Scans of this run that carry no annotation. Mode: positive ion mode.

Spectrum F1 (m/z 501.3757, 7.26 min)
"mass","I(rel)"
"107.0871","360"
"135.1229","301"
"154.1305","247"
"183.1000","274"
"192.0761","322"
"192.1120","177"
"193.1273","215"
"211.0942","263"
"212.1323","193"
"233.1084","161"
"239.1014","247"
"248.2459","199"
"279.1783","263"
"299.2532","242"
"313.9518","311"
"342.2549","236"
"362.2585","258"
"365.2614","311"
"377.2074","236"
"377.2537","236"
"388.1971","172"
"397.1984","242"
"404.8376","236"
"405.1096","295"
"434.8568","188"
"436.8115","204"
"445.2696","199"
"454.7578","161"
"455.3515","306"
"459.1475","258"
"467.3538","365"
"469.3328","156"
"480.1132","220"
"485.3018","220"
"499.3768","236"
"501.3704","999"

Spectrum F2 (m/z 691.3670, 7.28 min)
"mass","I(rel)"
"168.1142","19"
"193.0334","18"
"193.0528","16"
"193.1439","15"
"194.1038","15"
"257.1476","17"
"263.1949","14"
"265.0988","39"
"268.2435","16"
"283.1074","15"
"287.1424","17"
"309.1299","19"
"316.0371","15"
"349.2486","18"
"353.1603","17"
"354.3755","15"
"363.1674","15"
"421.6765","20"
"431.0805","18"
"436.3133","16"
"516.2966","15"
"528.3907","19"
"532.2316","14"
"535.1385","20"
"553.2656","15"
"569.4059","17"
"571.4158","170"
"572.4286","45"
"573.3451","16"
"573.4165","27"
"589.4272","15"
"591.4288","23"
"603.2964","19"
"626.4325","20"
"651.4199","21"
"691.3679","999"

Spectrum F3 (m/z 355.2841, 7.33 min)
"mass","I(rel)"
"91.0590","216"
"93.0730","427"
"97.0502","99"
"125.0977","391"
"137.1308","415"
"152.0645","304"
"163.1460","286"
"179.1806","216"
"185.1745","175"
"191.1379","216"
"191.1791","263"
"193.1633","310"
"203.1866","245"
"213.1412","169"
"217.1973","315"
"227.1287","240"
"229.9386","205"
"245.2224","298"
"246.2268","269"
"263.2335","573"
"303.3077","339"
"304.3091","310"
"309.2917","140"
"314.2937","234"
"321.2748","245"
"321.3211","228"
"322.3161","251"
"323.2375","129"
"326.1749","327"
"331.3069","397"
"331.9011","123"
"337.2827","222"
"338.3434","520"
"353.2200","228"
"353.2679","999"
"355.2791","573"

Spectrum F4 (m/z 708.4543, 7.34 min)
"mass","I(rel)"
"89.0574","174"
"117.0924","191"
"129.8944","201"
"133.0849","379"
"143.0821","191"
"148.1144","148"
"177.1137","148"
"231.1732","168"
"260.0888","171"
"278.0072","154"
"282.2426","188"
"283.1685","154"
"347.0788","208"
"358.0901","164"
"365.2608","379"
"377.2598","345"
"378.3268","191"
"380.2601","228"
"457.2076","154"
"483.3117","171"
"527.2172","168"
"574.1929","168"
"599.3616","194"
"611.4724","174"
"612.4689","184"
"613.5140","191"
"620.2585","151"
"628.5054","999"
"629.5037","248"
"630.5013","205"
"633.4678","151"
"671.4094","194"
"700.4964","154"
"704.5324","174"
"705.4272","178"
"706.3170","205"

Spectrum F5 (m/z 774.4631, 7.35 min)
"mass","I(rel)"
"117.0945","76"
"120.9789","53"
"133.0834","57"
"142.0993","64"
"177.1164","151"
"179.1221","53"
"210.1077","61"
"249.1208","60"
"252.0789","58"
"306.9992","54"
"309.2429","46"
"362.8721","51"
"379.3380","59"
"442.2352","57"
"443.2420","77"
"445.1316","52"
"469.1696","58"
"469.3806","68"
"513.4189","59"
"516.4006","48"
"548.2599","74"
"570.2697","47"
"577.3077","52"
"620.4417","48"
"636.4432","50"
"672.5070","52"
"674.5330","66"
"675.5469","51"
"677.4800","999"
"677.5944","72"
"678.3243","50"
"678.4796","234"
"679.4804","123"
"757.4427","64"
"772.4248","47"
"772.5132","48"

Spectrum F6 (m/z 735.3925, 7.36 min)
"mass","I(rel)"
"80.0541","84"
"162.1015","88"
"203.1016","65"
"215.1280","66"
"281.1748","54"
"299.1949","54"
"299.9760","75"
"305.1766","55"
"307.1488","63"
"309.1309","67"
"322.9552","61"
"351.2166","58"
"378.3357","55"
"391.2780","55"
"406.1508","57"
"420.2408","54"
"447.1342","70"
"460.2942","72"
"493.1461","57"
"497.3532","58"
"522.3533","58"
"553.3544","63"
"577.2930","68"
"615.4419","95"
"619.8671","54"
"633.4551","57"
"634.4517","196"
"636.4602","80"
"637.5115","60"
"638.5108","62"
"655.5007","143"
"720.3918","61"
"730.5167","62"
"732.4522","96"
"733.2744","62"
"735.3964","999"

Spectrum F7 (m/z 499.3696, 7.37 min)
"mass","I(rel)"
"80.0558","493"
"99.1174","353"
"107.0912","347"
"133.0873","999"
"140.0703","305"
"145.0816","329"
"145.1008","329"
"155.0971","378"
"165.9228","311"
"171.1174","390"
"173.1544","323"
"197.0785","317"
"221.1436","402"
"241.2518","323"
"252.1608","305"
"253.1372","420"
"275.2034","329"
"276.1540","299"
"305.7464","372"
"330.2336","317"
"346.7824","366"
"349.7714","445"
"361.2265","335"
"365.2615","329"
"369.9457","384"
"374.1674","299"
"392.7500","347"
"393.2268","396"
"482.3330","384"
"490.8544","798"
"491.3614","299"
"491.8585","396"
"491.8931","353"
"494.3431","390"
"496.3856","372"
"497.3600","463"

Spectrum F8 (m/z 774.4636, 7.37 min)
"mass","I(rel)"
"89.0611","73"
"111.1152","101"
"133.0856","80"
"151.1075","95"
"159.1011","72"
"178.1180","84"
"179.1220","68"
"206.0929","80"
"215.0522","73"
"293.1805","83"
"295.1888","94"
"300.1309","110"
"309.1763","68"
"325.2205","81"
"353.1976","69"
"357.0636","83"
"433.2749","63"
"441.2238","246"
"442.2546","77"
"443.2250","84"
"515.3528","72"
"541.2767","80"
"569.2303","81"
"630.3043","76"
"655.4392","66"
"657.5122","62"
"672.5118","97"
"673.5403","65"
"677.4782","999"
"678.0081","73"
"678.4865","469"
"679.5020","80"
"693.4752","72"
"739.5279","62"
"757.4226","99"
"771.5903","94"

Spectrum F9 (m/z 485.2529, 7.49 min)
"mass","I(rel)"
"127.1113","83"
"129.9895","66"
"138.0876","83"
"140.0804","83"
"163.0977","135"
"173.1308","92"
"183.1001","80"
"183.1216","63"
"195.1132","61"
"219.1382","75"
"256.0935","86"
"261.2152","63"
"262.8531","84"
"273.1494","108"
"275.1407","75"
"287.1597","92"
"298.2844","89"
"311.2561","102"
"319.2647","84"
"343.0940","86"
"343.1566","119"
"367.2093","78"
"405.2899","73"
"409.1851","78"
"417.1046","89"
"422.1378","98"
"447.3528","70"
"451.0393","75"
"451.3307","67"
"453.3262","114"
"455.8014","88"
"465.3620","64"
"466.1858","77"
"467.3024","61"
"483.3813","67"
"485.2491","999"

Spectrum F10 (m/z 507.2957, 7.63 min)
"mass","I(rel)"
"93.0674","91"
"96.0891","82"
"103.0062","95"
"133.0856","104"
"143.1129","116"
"162.1015","138"
"171.1356","127"
"189.0521","134"
"205.2063","120"
"228.1634","97"
"230.1496","120"
"239.1813","127"
"250.1791","93"
"257.1476","91"
"285.2361","113"
"299.2617","102"
"300.2893","118"
"357.3003","88"
"361.2076","140"
"365.2614","113"
"379.2797","106"
"380.2870","84"
"381.2955","204"
"416.2524","86"
"427.0081","100"
"427.2381","95"
"427.3391","999"
"427.7354","91"
"428.2742","86"
"428.3426","184"
"429.3440","111"
"442.7982","118"
"463.2245","95"
"476.2965","118"
"494.4447","97"
"505.3651","120"

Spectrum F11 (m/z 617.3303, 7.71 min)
"mass","I(rel)"
"151.1124","34"
"165.0534","37"
"165.1249","36"
"203.0139","33"
"217.1593","33"
"221.0802","43"
"233.1208","50"
"239.0834","78"
"243.1174","48"
"255.2227","36"
"265.0948","61"
"282.2827","43"
"285.2396","37"
"286.1737","33"
"315.1967","34"
"323.2805","34"
"325.2120","81"
"342.1890","44"
"355.1956","45"
"388.6794","36"
"401.2183","34"
"440.2338","38"
"467.9518","39"
"473.3729","41"
"497.3811","103"
"498.3959","35"
"529.2915","34"
"537.3735","52"
"549.8997","36"
"563.9073","42"
"572.9327","47"
"575.4225","45"
"597.4178","43"
"601.4659","39"
"614.8048","39"
"617.3303","999"

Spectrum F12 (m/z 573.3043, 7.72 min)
"mass","I(rel)"
"77.0991","134"
"81.0300","248"
"103.0830","186"
"105.0725","220"
"133.0834","176"
"157.0841","155"
"199.1324","179"
"215.1252","134"
"224.0892","148"
"233.1572","145"
"254.1441","158"
"274.1197","138"
"287.1902","165"
"293.1398","172"
"295.2128","169"
"309.2779","165"
"311.2703","152"
"313.2797","176"
"332.2598","176"
"337.2208","183"
"341.3034","214"
"347.3529","248"
"349.2710","145"
"360.1545","162"
"395.3231","162"
"453.3561","183"
"454.3556","179"
"470.3501","141"
"493.4114","162"
"550.2540","145"
"553.3781","165"
"556.4500","145"
"563.3033","220"
"568.4767","241"
"571.4285","141"
"573.3055","999"

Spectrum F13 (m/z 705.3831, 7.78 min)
"mass","I(rel)"
"101.0945","67"
"117.0881","67"
"118.9757","76"
"129.9964","51"
"133.0880","73"
"167.1774","69"
"182.8905","43"
"211.1638","58"
"221.1381","58"
"221.1706","55"
"231.1310","63"
"309.2010","44"
"334.2268","70"
"341.2777","59"
"346.7975","61"
"390.3508","56"
"412.3200","43"
"456.9484","74"
"497.3758","52"
"501.1647","49"
"542.4294","47"
"546.4927","50"
"575.8138","60"
"585.4382","225"
"586.4457","67"
"587.4330","76"
"593.0372","50"
"604.4429","77"
"606.4492","122"
"623.9874","53"
"626.5673","48"
"661.4078","47"
"699.8706","49"
"703.4305","53"
"703.4742","59"
"705.3832","999"

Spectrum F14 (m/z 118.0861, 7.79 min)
"mass","I(rel)"
"85.8894","151"
"97.0072","224"
"118.0883","999"

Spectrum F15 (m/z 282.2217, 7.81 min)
"mass","I(rel)"
"97.0698","119"
"121.1472","96"
"125.1266","96"
"142.8538","132"
"177.1638","115"
"180.2198","125"
"184.1803","121"
"198.1992","31"
"211.1318","113"
"212.1440","109"
"224.1456","77"
"263.2335","98"
"265.1496","92"
"265.2564","98"
"282.2215","999"

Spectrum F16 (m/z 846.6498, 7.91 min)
"mass","I(rel)"
"96.8916","131"
"97.1001","183"
"101.0984","137"
"115.0128","178"
"115.1124","318"
"117.0901","178"
"140.0675","167"
"173.1525","490"
"175.1296","134"
"184.0831","140"
"184.8824","137"
"189.0875","148"
"215.0813","126"
"231.1972","150"
"259.9604","172"
"289.2418","134"
"293.1871","145"
"313.2723","172"
"334.8481","153"
"351.2215","131"
"360.1918","189"
"429.2578","137"
"523.3531","129"
"552.4659","140"
"559.3747","129"
"591.5511","142"
"607.3875","129"
"609.3980","142"
"639.4753","131"
"657.4864","129"
"807.9944","427"
"830.6228","137"
"843.4877","186"
"844.5028","238"
"844.6690","131"
"846.6440","999"

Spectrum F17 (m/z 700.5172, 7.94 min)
"mass","I(rel)"
"111.0817","258"
"121.0795","221"
"125.0956","221"
"133.0857","273"
"151.1124","397"
"163.0775","268"
"191.0693","252"
"209.0803","366"
"221.1351","324"
"227.1288","268"
"239.9969","293"
"269.2506","371"
"273.1890","242"
"284.1897","247"
"294.2061","278"
"309.2778","463"
"310.2835","314"
"339.2974","314"
"358.2142","252"
"369.2677","247"
"385.7885","273"
"415.2151","324"
"424.8422","314"
"433.2213","304"
"467.2683","268"
"603.4403","360"
"617.4496","227"
"620.8726","237"
"649.4580","252"
"677.6411","268"
"688.4318","273"
"696.5205","227"
"697.5374","546"
"698.4950","263"
"698.5358","273"
"700.5253","999"

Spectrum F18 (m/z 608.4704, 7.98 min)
"mass","I(rel)"
"105.0685","248"
"111.0713","244"
"153.1304","212"
"182.1117","252"
"184.8881","291"
"215.1312","248"
"215.1516","275"
"221.1426","208"
"233.1786","173"
"240.2497","205"
"273.1859","181"
"279.1820","220"
"291.0132","201"
"297.2762","181"
"309.2774","999"
"320.1822","173"
"327.2251","983"
"328.2335","582"
"329.2394","326"
"395.3707","208"
"413.3824","208"
"438.2384","193"
"457.3524","220"
"529.4057","208"
"541.3699","291"
"545.3457","177"
"547.4414","263"
"551.3740","181"
"563.3555","177"
"591.4460","464"
"592.4552","177"
"605.4138","358"
"605.4561","256"
"606.0529","201"
"606.4061","287"
"608.4769","381"

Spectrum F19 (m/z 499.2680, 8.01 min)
"mass","I(rel)"
"97.0993","64"
"123.1158","94"
"125.0979","66"
"140.0711","88"
"142.9408","52"
"149.0935","62"
"163.1461","56"
"167.1415","84"
"192.7686","64"
"193.1193","53"
"207.0975","75"
"208.1416","82"
"238.1529","52"
"239.2309","59"
"243.1176","73"
"245.1334","64"
"311.2495","58"
"313.2834","58"
"313.7480","64"
"319.2651","56"
"325.2635","58"
"336.0101","62"
"339.2537","72"
"343.2933","56"
"353.2690","69"
"382.2827","62"
"419.3086","67"
"433.3251","79"
"434.4265","51"
"452.3792","53"
"465.3526","102"
"467.3675","58"
"480.0965","59"
"482.5694","64"
"497.3747","78"
"499.2677","999"

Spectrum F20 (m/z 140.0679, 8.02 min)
"mass","I(rel)"
"96.0775","230"
"130.9388","34"
"140.0673","999"

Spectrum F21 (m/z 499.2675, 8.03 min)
"mass","I(rel)"
"95.0863","190"
"96.0853","173"
"109.0650","190"
"123.0827","123"
"125.0623","146"
"139.0730","141"
"150.0733","149"
"153.0899","149"
"171.1006","296"
"199.1353","170"
"209.1207","129"
"215.8871","158"
"227.1303","170"
"228.1308","138"
"229.1377","173"
"237.2365","170"
"255.1944","126"
"304.3025","164"
"314.2713","135"
"321.8063","164"
"337.6994","208"
"338.1379","179"
"355.3195","158"
"361.1514","138"
"378.8197","138"
"381.2806","167"
"383.1733","149"
"409.3385","146"
"431.3246","161"
"475.2695","138"
"486.1219","126"
"496.4543","138"
"497.2860","138"
"497.3511","170"
"497.3917","123"
"499.2683","999"

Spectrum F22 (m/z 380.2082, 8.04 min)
"mass","I(rel)"
"115.0896","376"
"140.0639","383"
"151.0928","814"
"153.0196","308"
"169.1985","459"
"171.0342","766"
"177.0078","301"
"183.0517","376"
"189.0029","349"
"191.0032","438"
"197.0451","404"
"200.0281","322"
"203.0262","349"
"208.8934","363"
"213.0401","301"
"217.0362","356"
"221.0906","465"
"235.0733","308"
"240.1570","363"
"242.1419","322"
"244.0543","349"
"250.0835","322"
"311.0562","335"
"339.1874","397"
"340.1789","301"
"340.2023","493"
"341.1771","452"
"345.7430","335"
"352.9959","349"
"354.9744","287"
"357.1888","999"
"358.2112","335"
"359.2028","486"
"361.2945","568"
"361.3289","417"
"364.2592","397"

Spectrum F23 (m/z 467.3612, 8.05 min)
"mass","I(rel)"
"80.9477","323"
"88.9805","496"
"139.1080","353"
"145.1032","383"
"149.1322","443"
"151.0928","421"
"151.1441","270"
"178.1204","315"
"184.8892","353"
"186.1306","451"
"203.0988","473"
"208.1499","338"
"235.7962","451"
"239.1587","323"
"241.2241","300"
"267.1799","338"
"271.2636","406"
"285.8139","436"
"293.2111","323"
"299.2912","346"
"330.3094","323"
"339.2204","308"
"340.2097","323"
"354.8621","368"
"371.2469","293"
"381.2995","278"
"389.0202","338"
"407.3320","518"
"408.3298","443"
"409.3524","315"
"421.3602","398"
"437.3312","488"
"449.3863","999"
"450.3976","293"
"452.3364","368"
"461.3398","330"

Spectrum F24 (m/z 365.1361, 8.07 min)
"mass","I(rel)"
"80.9530","124"
"89.0667","356"
"97.1011","68"
"125.0599","401"
"133.0856","350"
"151.0977","299"
"159.1437","361"
"166.1251","34"
"186.0601","237"
"226.1172","293"
"271.0638","243"
"304.7461","107"
"306.3410","119"
"324.0027","361"
"347.2193","339"
"347.3267","68"
"347.3637","457"
"363.3036","175"
"365.1392","999"

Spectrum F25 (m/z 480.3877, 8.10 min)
"mass","I(rel)"
"85.1027","583"
"89.0612","481"
"90.9832","592"
"133.0880","527"
"149.1323","592"
"150.1000","546"
"167.9983","314"
"173.0708","472"
"173.0995","407"
"177.0899","481"
"187.1519","500"
"193.1192","342"
"223.1320","379"
"225.0395","416"
"239.1539","416"
"241.2551","453"
"334.8158","342"
"343.1679","490"
"365.1440","426"
"415.2719","527"
"417.2714","426"
"418.0352","361"
"419.3491","361"
"435.3723","759"
"435.4129","527"
"449.3483","370"
"458.1305","333"
"463.2206","333"
"463.3233","333"
"463.3813","999"
"463.4058","379"
"464.3680","361"
"464.4023","527"
"465.3581","370"
"466.3835","500"
"478.3586","352"

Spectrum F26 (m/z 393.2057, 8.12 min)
"mass","I(rel)"
"116.0608","590"
"126.0558","480"
"127.1159","425"
"149.0231","315"
"158.9659","354"
"172.1163","999"
"172.1463","456"
"173.0473","150"
"173.1213","362"
"181.0804","370"
"195.1190","417"
"204.0861","322"
"303.8137","47"
"327.2208","322"
"347.3309","550"
"349.1783","126"
"367.2059","268"
"375.8116","480"
"377.3181","535"
"391.2927","338"

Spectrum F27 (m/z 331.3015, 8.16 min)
"mass","I(rel)"
"77.0065","342"
"95.0203","484"
"111.1110","247"
"149.0584","999"
"152.0571","231"
"198.9331","32"
"207.1186","294"
"217.1592","258"
"269.2635","205"
"284.2967","195"
"311.2841","74"
"313.8743","131"
"315.1717","189"
"329.3093","226"
"331.3065","620"

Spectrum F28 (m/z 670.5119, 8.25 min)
"mass","I(rel)"
"89.0650","375"
"90.9737","219"
"133.0880","323"
"147.1266","245"
"155.0947","302"
"175.1509","291"
"273.1825","297"
"277.2090","343"
"282.1993","265"
"283.2669","349"
"285.2296","245"
"329.1978","265"
"332.2092","281"
"343.8569","219"
"356.1142","270"
"371.2242","245"
"389.2401","265"
"397.2306","276"
"432.3612","250"
"434.7371","250"
"444.3645","338"
"449.7403","229"
"452.2945","432"
"500.8221","219"
"516.0936","338"
"547.1156","245"
"602.4659","265"
"617.4399","239"
"635.4959","291"
"651.6232","270"
"659.4869","245"
"666.8433","245"
"667.9680","270"
"668.4921","239"
"668.9908","323"
"670.5034","999"

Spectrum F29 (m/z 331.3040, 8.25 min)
"mass","I(rel)"
"95.0165","348"
"138.9089","316"
"148.1338","230"
"149.0603","999"
"150.0684","391"
"191.9001","279"
"203.1471","335"
"209.1149","304"
"211.1204","348"
"218.8736","298"
"227.0660","186"
"235.1619","379"
"258.2072","37"
"277.8350","242"
"285.8309","316"
"285.9216","273"
"313.2833","329"
"313.3114","335"
"329.1870","298"
"329.2916","105"

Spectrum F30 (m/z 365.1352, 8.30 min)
"mass","I(rel)"
"149.0225","238"
"160.9697","308"
"184.8880","192"
"190.0594","128"
"248.1397","331"
"252.9065","209"
"257.2338","197"
"258.7313","273"
"262.0932","290"
"283.2655","232"
"284.2903","279"
"310.1875","186"
"325.8017","250"
"365.1362","999"

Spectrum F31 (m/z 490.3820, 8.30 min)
"mass","I(rel)"
"81.0295","345"
"90.0658","272"
"107.9922","485"
"111.0838","353"
"111.1152","316"
"115.1132","999"
"117.0908","918"
"122.1142","455"
"125.0933","360"
"133.0857","301"
"157.0965","536"
"161.1311","272"
"173.1504","478"
"175.1342","720"
"177.1164","309"
"195.1411","375"
"214.1525","779"
"226.9551","345"
"231.1883","375"
"233.1875","360"
"243.1732","551"
"249.2055","632"
"251.1487","309"
"306.8703","309"
"316.7975","330"
"325.2350","470"
"341.2446","309"
"346.8418","404"
"389.1772","272"
"407.3016","323"
"428.3568","441"
"429.3695","272"
"458.3219","345"
"477.3907","309"
"484.8600","367"
"485.3504","382"

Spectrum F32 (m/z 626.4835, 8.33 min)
"mass","I(rel)"
"87.0447","260"
"97.1012","264"
"117.0923","256"
"125.0933","210"
"133.0865","298"
"134.0897","227"
"138.0947","252"
"139.1104","218"
"157.0890","277"
"223.0696","214"
"223.8660","172"
"249.1740","306"
"258.9103","206"
"275.2013","231"
"280.1524","180"
"283.2654","264"
"291.1301","185"
"311.1720","189"
"320.8652","185"
"349.2411","210"
"370.2135","193"
"419.3407","164"
"432.7868","151"
"451.7278","290"
"453.3517","193"
"463.2589","197"
"465.7053","155"
"491.7433","164"
"497.3755","180"
"498.3735","201"
"559.3422","176"
"573.4451","168"
"576.9493","218"
"609.5513","164"
"611.4967","168"
"626.4761","999"

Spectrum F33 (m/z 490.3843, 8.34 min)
"mass","I(rel)"
"80.9476","418"
"101.0564","503"
"101.0984","397"
"115.1104","999"
"117.0944","397"
"117.1170","347"
"173.1583","397"
"174.1524","482"
"175.1323","390"
"175.1507","439"
"185.1204","354"
"212.1787","340"
"214.1574","645"
"226.9459","347"
"231.1932","716"
"232.1746","432"
"236.1535","376"
"243.1761","383"
"249.2147","418"
"251.1844","340"
"265.1917","312"
"272.6962","319"
"274.9858","326"
"280.1623","347"
"301.2201","376"
"313.2021","397"
"389.2593","319"
"396.2917","312"
"420.8440","489"
"436.2841","312"
"481.8659","432"
"482.3547","333"
"485.3895","432"
"487.2976","907"
"488.3220","439"
"490.3775","326"

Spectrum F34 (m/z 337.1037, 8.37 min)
"mass","I(rel)"
"97.1031","410"
"121.0707","410"
"128.1151","248"
"158.0222","46"
"164.9384","465"
"168.1065","170"
"181.1203","441"
"183.1378","356"
"190.9016","333"
"196.1392","387"
"211.0914","380"
"215.0814","46"
"268.9701","248"
"280.9882","46"
"294.8337","503"
"300.8684","46"
"301.0753","46"
"334.3465","426"
"335.2595","155"
"335.2950","983"
"335.3396","232"
"337.1029","999"

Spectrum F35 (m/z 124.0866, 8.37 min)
"mass","I(rel)"
"90.7576","202"
"124.0868","999"

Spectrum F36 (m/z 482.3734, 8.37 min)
"mass","I(rel)"
"80.9441","568"
"90.9774","403"
"97.0972","550"
"115.1067","458"
"117.0902","321"
"137.0989","605"
"173.1585","999"
"175.1390","550"
"181.1203","504"
"183.2185","669"
"191.1654","449"
"204.9501","403"
"205.9360","651"
"211.1665","302"
"232.2080","532"
"233.1662","367"
"253.2131","467"
"257.1444","440"
"264.2700","302"
"279.0655","486"
"283.1851","559"
"290.1996","293"
"347.2675","330"
"349.2486","348"
"353.3321","312"
"368.7729","358"
"381.2180","339"
"383.3324","513"
"400.7524","467"
"408.3693","467"
"412.9456","321"
"440.3587","358"
"463.4001","348"
"467.4142","422"
"473.9481","293"
"480.3530","477"

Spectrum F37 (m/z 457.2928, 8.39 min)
"mass","I(rel)"
"95.0495","410"
"99.0404","500"
"107.9654","256"
"117.0946","346"
"119.0863","506"
"150.9855","416"
"161.0656","480"
"165.1582","378"
"181.0483","295"
"213.1211","237"
"222.9184","263"
"229.1978","141"
"251.1960","250"
"308.8831","435"
"308.9949","230"
"310.9128","154"
"340.2027","403"
"342.2149","250"
"342.7778","154"
"343.2712","378"
"367.2249","506"
"387.1240","435"
"391.2115","295"
"400.2475","147"
"421.3667","365"
"421.7463","109"
"439.8254","320"
"440.3759","224"
"441.3358","237"
"443.1837","230"
"448.9945","128"
"454.9874","352"
"455.2745","506"
"455.3333","999"
"455.3806","378"
"457.2987","512"

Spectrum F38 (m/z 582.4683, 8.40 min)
"mass","I(rel)"
"109.1023","344"
"141.1673","319"
"149.1323","562"
"157.9974","470"
"158.9709","294"
"161.1312","420"
"167.0541","537"
"167.1055","327"
"169.1935","420"
"193.1303","378"
"201.2448","336"
"243.0680","344"
"335.2562","428"
"345.1669","361"
"364.8859","386"
"366.0031","520"
"368.3305","319"
"378.8235","462"
"382.3098","327"
"383.3678","386"
"419.8705","311"
"425.3424","302"
"441.3192","344"
"441.3693","411"
"444.8005","327"
"492.3788","395"
"534.4127","453"
"534.6885","311"
"540.2141","428"
"546.4847","378"
"550.4595","344"
"568.4846","999"
"579.3493","302"
"579.4280","327"
"580.4647","420"
"582.4673","504"

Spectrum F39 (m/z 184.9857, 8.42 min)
"mass","I(rel)"
"99.9644","451"
"114.9576","354"
"116.9741","999"
"117.9588","495"
"117.9804","522"
"118.9670","619"
"132.9678","398"
"140.0405","460"
"143.9597","645"
"161.9701","495"
"163.9749","389"
"164.1048","548"
"167.1030","362"
"179.9746","460"
"183.0815","522"

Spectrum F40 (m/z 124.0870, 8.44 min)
"mass","I(rel)"
"86.9186","34"
"124.0889","999"

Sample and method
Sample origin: Homo sapiens
Acquired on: maXis
This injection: clinical group: healthy; time: week 9; method: C18 positive ESI, maXis Q-TOF; material: skin swab, Face; treatment: personal products resumed
Study: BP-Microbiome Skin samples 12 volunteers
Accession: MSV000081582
